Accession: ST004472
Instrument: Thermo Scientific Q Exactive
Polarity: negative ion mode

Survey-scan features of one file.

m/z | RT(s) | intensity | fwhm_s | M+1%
91.022 | 160 | 2.6e6 | 3 | -
445.353 | 160 | 2.5e6 | 6 | 27
149.009 | 160 | 1.7e6 | 9 | 4
298.046 | 160 | 1.0e6 | 7 | 8
433.066 | 160 | 9.7e5 | 5 | 17
78.918 | 160 | 5.4e5 | 2 | -
371.066 | 160 | 1.4e6 | 6 | 23
417.590 | 160 | 1.1e6 | 2 | 26
361.187 | 160 | 1.0e6 | 6 | 14
301.166 | 160 | 6.1e5 | 6 | 16
417.051 | 161 | 1.7e6 | 5 | 25
171.139 | 161 | 4.8e5 | 7 | 13
404.301 | 161 | 4.7e5 | 7 | 18
417.321 | 162 | 2.4e8 | 8 | 25
434.265 | 162 | 4.4e6 | 7 | 30
374.244 | 162 | 4.4e6 | 7 | 22
403.306 | 162 | 2.8e6 | 8 | 24
359.047 | 162 | 1.6e6 | 6 | 16
437.240 | 162 | 1.5e6 | 7 | 22
410.221 | 162 | 5.1e5 | 7 | 27
311.295 | 162 | 4.9e5 | 8 | -
283.264 | 163 | 3.7e7 | 8 | 20
393.277 | 163 | 1.1e7 | 7 | 21
224.028 | 163 | 6.6e6 | 8 | 4
225.025 | 163 | 4.6e6 | 8 | 5
420.296 | 163 | 3.2e6 | 7 | 20
224.031 | 163 | 2.2e6 | 8 | 12
417.594 | 163 | 1.9e6 | 3 | 26
437.226 | 163 | 1.7e6 | 6 | 29
299.026 | 163 | 1.5e6 | 8 | 7
91.022 | 163 | 1.2e6 | 2 | -
723.594 | 163 | 5.5e5 | 4 | 46
146.966 | 163 | 5.0e5 | 7 | -
239.059 | 163 | 1.1e8 | 8 | 6
240.059 | 163 | 1.6e7 | 8 | 6
78.918 | 163 | 5.8e6 | 8 | -
157.123 | 163 | 1.5e6 | 2 | 14
357.301 | 163 | 1.2e6 | 8 | 26
299.080 | 163 | 6.6e5 | 7 | -
417.047 | 164 | 1.6e6 | 6 | 21
223.028 | 164 | 4.5e7 | 8 | -
80.916 | 164 | 6.7e6 | 8 | -
389.046 | 164 | 3.4e6 | 4 | 24
329.269 | 164 | 1.2e6 | 7 | 22
695.563 | 164 | 1.1e6 | 4 | 49
116.934 | 164 | 1.1e6 | 5 | -
667.531 | 164 | 7.5e5 | 5 | 45
396.277 | 164 | 7.4e5 | 7 | 9
687.577 | 164 | 4.9e5 | 6 | 37
226.024 | 164 | 4.9e5 | 6 | -
389.290 | 165 | 4.0e8 | 8 | 23
255.233 | 165 | 4.8e7 | 7 | 17
365.246 | 165 | 7.3e6 | 7 | 19
375.275 | 165 | 2.2e6 | 8 | 23
157.123 | 165 | 2.0e6 | 4 | 11
392.265 | 165 | 1.3e6 | 8 | -
417.597 | 165 | 1.1e6 | 3 | -
411.193 | 165 | 9.8e5 | 6 | 19
409.195 | 165 | 8.0e5 | 7 | 27
376.271 | 165 | 4.8e5 | 7 | -
389.536 | 165 | 3.1e6 | 5 | 20
361.259 | 166 | 6.8e6 | 7 | 20
431.300 | 166 | 9.4e5 | 6 | 35
227.201 | 166 | 6.8e5 | 7 | -
413.197 | 166 | 7.4e5 | 8 | 27
449.173 | 166 | 5.1e5 | 6 | -
389.043 | 167 | 2.4e6 | 4 | 24
389.533 | 167 | 2.4e6 | 7 | 29
239.176 | 167 | 8.8e5 | 8 | -
473.217 | 168 | 6.9e6 | 7 | 28
389.537 | 169 | 1.5e6 | 4 | 14
202.051 | 169 | 1.0e6 | 6 | 13
116.934 | 169 | 1.5e6 | 9 | -
143.107 | 169 | 6.6e5 | 6 | 11
135.045 | 172 | 6.1e5 | 11 | -
174.056 | 173 | 5.4e5 | 5 | 10
165.040 | 173 | 6.6e6 | 6 | 4
225.062 | 173 | 3.8e6 | 6 | 6
149.009 | 173 | 7.4e5 | 7 | 3
166.040 | 173 | 6.6e5 | 6 | 7
190.051 | 173 | 5.5e5 | 5 | 8
121.029 | 178 | 4.0e6 | 7 | 8
101.061 | 185 | 5.7e5 | 7 | 6
158.124 | 186 | 4.8e5 | 5 | 9
159.056 | 187 | 8.5e5 | 4 | 8
73.029 | 188 | 1.1e6 | 14 | 3
123.902 | 189 | 8.2e5 | 14 | -
235.953 | 192 | 7.3e5 | 23 | -
134.047 | 192 | 9.1e5 | 29 | -
141.017 | 194 | 9.2e5 | 18 | 4
154.947 | 194 | 7.7e5 | 20 | -
172.957 | 195 | 1.5e6 | 21 | -
85.999 | 198 | 2.2e6 | 23 | -
169.849 | 200 | 8.3e5 | 19 | -
167.851 | 200 | 5.9e5 | 21 | -
80.916 | 201 | 3.6e6 | 21 | -
252.884 | 201 | 6.7e5 | 17 | -
142.917 | 201 | 5.2e5 | 21 | -
140.919 | 201 | 4.9e5 | 21 | -
78.919 | 202 | 3.0e6 | 22 | -
254.882 | 202 | 6.7e5 | 17 | -
157.998 | 203 | 5.4e5 | 5 | -
158.124 | 205 | 5.4e5 | 5 | 12
155.061 | 206 | 4.7e5 | 33 | 11
158.124 | 206 | 5.4e5 | 2 | 12
75.008 | 207 | 6.1e5 | 32 | 3
158.124 | 208 | 6.0e5 | 3 | -
144.045 | 212 | 1.4e7 | 26 | 10
158.061 | 212 | 4.7e7 | 29 | 11
130.066 | 213 | 1.1e6 | 29 | 9
129.055 | 217 | 2.2e6 | 20 | -
158.124 | 218 | 6.1e5 | 5 | 11
283.264 | 219 | 4.0e6 | 16 | 20
158.124 | 220 | 4.8e5 | 4 | 14
158.124 | 221 | 4.7e5 | 3 | -
255.233 | 230 | 9.3e6 | 18 | 17
293.176 | 231 | 4.0e6 | 34 | 19
227.201 | 242 | 1.0e6 | 17 | 15
249.051 | 242 | 4.7e5 | 21 | 12
213.051 | 242 | 4.7e5 | 24 | -
199.170 | 250 | 1.5e6 | 13 | 13
162.056 | 250 | 5.0e5 | 14 | 9
94.980 | 251 | 7.9e6 | 82 | -
160.040 | 251 | 1.6e6 | 21 | 10
101.024 | 253 | 2.7e6 | 16 | 5
155.001 | 253 | 2.2e6 | 108 | -
163.076 | 253 | 8.8e5 | 7 | 11
159.056 | 253 | 5.5e5 | 20 | 9
169.098 | 254 | 2.6e6 | 7 | 9
142.087 | 254 | 2.1e6 | 7 | 7
171.139 | 254 | 1.6e6 | 6 | 12
148.040 | 254 | 8.2e5 | 29 | 8
83.025 | 254 | 6.9e5 | 82 | -
89.024 | 254 | 6.7e5 | 17 | -
115.040 | 254 | 6.3e5 | 17 | -
190.051 | 255 | 1.2e7 | 6 | 11
174.056 | 255 | 1.2e7 | 6 | 11
121.029 | 255 | 7.4e6 | 7 | 7
157.123 | 255 | 7.2e6 | 6 | 10
218.045 | 255 | 6.1e6 | 6 | 11
130.066 | 255 | 3.2e6 | 6 | 2
135.045 | 255 | 2.6e6 | 9 | 8
146.061 | 255 | 1.7e6 | 6 | 9
87.009 | 255 | 1.2e6 | 10 | -
217.061 | 255 | 8.4e5 | 7 | -
254.022 | 255 | 7.1e5 | 6 | -
149.060 | 255 | 7.0e5 | 7 | 8
136.040 | 255 | 5.1e5 | 7 | -
333.091 | 255 | 4.7e5 | 7 | -
172.040 | 257 | 3.4e6 | 6 | 10
143.107 | 257 | 2.6e6 | 7 | 9
171.056 | 257 | 1.1e6 | 19 | 11
116.050 | 257 | 7.8e5 | 6 | 8
229.044 | 257 | 6.4e5 | 6 | -
183.066 | 257 | 5.4e5 | 25 | -
146.024 | 257 | 5.3e5 | 110 | 9
93.034 | 257 | 4.8e5 | 7 | -
241.073 | 258 | 5.5e6 | 6 | 13
219.077 | 258 | 1.8e6 | 6 | 10
145.040 | 258 | 1.3e6 | 6 | 8
115.076 | 258 | 1.2e6 | 7 | 6
182.046 | 258 | 1.0e6 | 6 | -
152.035 | 258 | 9.6e5 | 7 | -
129.092 | 258 | 9.4e5 | 7 | 8
101.061 | 258 | 9.2e5 | 19 | -
265.075 | 258 | 6.8e5 | 7 | 8
164.035 | 258 | 5.0e5 | 7 | -
95.025 | 260 | 8.7e6 | 6 | 4
247.120 | 260 | 8.0e5 | 6 | -
114.936 | 261 | 2.6e6 | 141 | 2
154.947 | 266 | 5.6e5 | 58 | -
406.167 | 271 | 3.3e7 | 9 | 27
73.029 | 271 | 8.1e5 | 155 | 4
121.040 | 273 | 3.5e6 | 7 | 7
119.017 | 273 | 2.6e6 | 80 | 4
216.077 | 274 | 7.6e5 | 42 | 12
172.088 | 274 | 7.6e5 | 42 | 11
76.970 | 276 | 9.5e5 | 80 | -
172.957 | 280 | 1.1e6 | 55 | -
179.038 | 299 | 5.2e5 | 111 | -
141.017 | 303 | 5.9e5 | 90 | -
158.046 | 312 | 7.6e5 | 16 | 6
208.934 | 320 | 1.0e6 | 22 | -
134.894 | 331 | 6.9e5 | 21 | -
330.919 | 333 | 5.1e5 | 21 | 20
126.905 | 360 | 6.1e5 | 15 | -
125.900 | 370 | 1.8e6 | 45 | -
125.900 | 378 | 1.9e6 | 9 | -
126.905 | 382 | 6.3e5 | 12 | -
126.905 | 386 | 6.2e5 | 6 | -
123.949 | 391 | 4.7e5 | 40 | -
126.905 | 395 | 5.8e5 | 7 | -
122.061 | 396 | 8.0e5 | 36 | 8
168.066 | 398 | 2.5e7 | 36 | 9
150.056 | 398 | 7.3e6 | 36 | 8
204.043 | 398 | 5.6e6 | 37 | 9
166.051 | 398 | 1.7e6 | 40 | -
183.060 | 398 | 1.0e6 | 52 | -
138.056 | 401 | 1.2e6 | 37 | 7
293.176 | 404 | 2.6e6 | 39 | 20
